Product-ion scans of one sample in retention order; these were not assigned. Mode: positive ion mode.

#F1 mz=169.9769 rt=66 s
| m/z | rel. int. |
|---|---|
| 66.0188 | 60 |
| 68.9821 | 150 |
| 82.0137 | 58 |
| 84.9596 | 82 |
| 86.9927 | 61 |
| 110.0087 | 999 |
| 111.0103 | 225 |
| 112.0064 | 181 |
| 112.9872 | 63 |
| 121.9924 | 109 |
| 128.0193 | 319 |
| 129.0212 | 56 |
| 130.0171 | 51 |
| 130.9978 | 193 |
| 140.0025 | 134 |
| 149.0080 | 377 |

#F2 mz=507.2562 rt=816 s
| m/z | rel. int. |
|---|---|
| 86.0962 | 41 |
| 104.1070 | 75 |
| 124.9999 | 18 |
| 184.0734 | 101 |
| 507.2565 | 999 |

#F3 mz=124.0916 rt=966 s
| m/z | rel. int. |
|---|---|
| 83.0609 | 257 |
| 84.9596 | 358 |
| 122.0968 | 999 |

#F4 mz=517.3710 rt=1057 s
| m/z | rel. int. |
|---|---|
| 86.0965 | 38 |
| 104.1073 | 151 |
| 457.2322 | 141 |
| 458.2350 | 40 |
| 517.3708 | 999 |

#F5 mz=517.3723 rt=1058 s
| m/z | rel. int. |
|---|---|
| 104.1071 | 169 |
| 457.2332 | 125 |
| 517.3711 | 999 |

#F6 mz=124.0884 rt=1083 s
| m/z | rel. int. |
|---|---|
| 83.0599 | 46 |
| 122.0965 | 349 |
| 124.0870 | 999 |

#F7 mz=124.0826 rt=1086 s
| m/z | rel. int. |
|---|---|
| 83.0601 | 184 |
| 122.0967 | 999 |

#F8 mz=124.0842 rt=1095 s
| m/z | rel. int. |
|---|---|
| 83.0607 | 51 |
| 122.0966 | 307 |
| 124.0871 | 999 |

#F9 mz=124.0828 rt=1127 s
| m/z | rel. int. |
|---|---|
| 79.0544 | 175 |
| 83.0605 | 150 |
| 122.0965 | 999 |

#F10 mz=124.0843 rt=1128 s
| m/z | rel. int. |
|---|---|
| 79.0537 | 31 |
| 83.0606 | 59 |
| 122.0965 | 227 |
| 124.0873 | 999 |

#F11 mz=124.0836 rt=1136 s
| m/z | rel. int. |
|---|---|
| 83.0604 | 47 |
| 122.0965 | 258 |
| 124.0870 | 999 |

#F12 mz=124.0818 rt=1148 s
| m/z | rel. int. |
|---|---|
| 83.0601 | 178 |
| 122.0964 | 999 |

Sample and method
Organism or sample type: Pseudo-nitzschia multistriata
Instrument: Bruker Daltonics maXis series
This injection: material: cell pellet endo-metabolites; medium: artificial sea water
Data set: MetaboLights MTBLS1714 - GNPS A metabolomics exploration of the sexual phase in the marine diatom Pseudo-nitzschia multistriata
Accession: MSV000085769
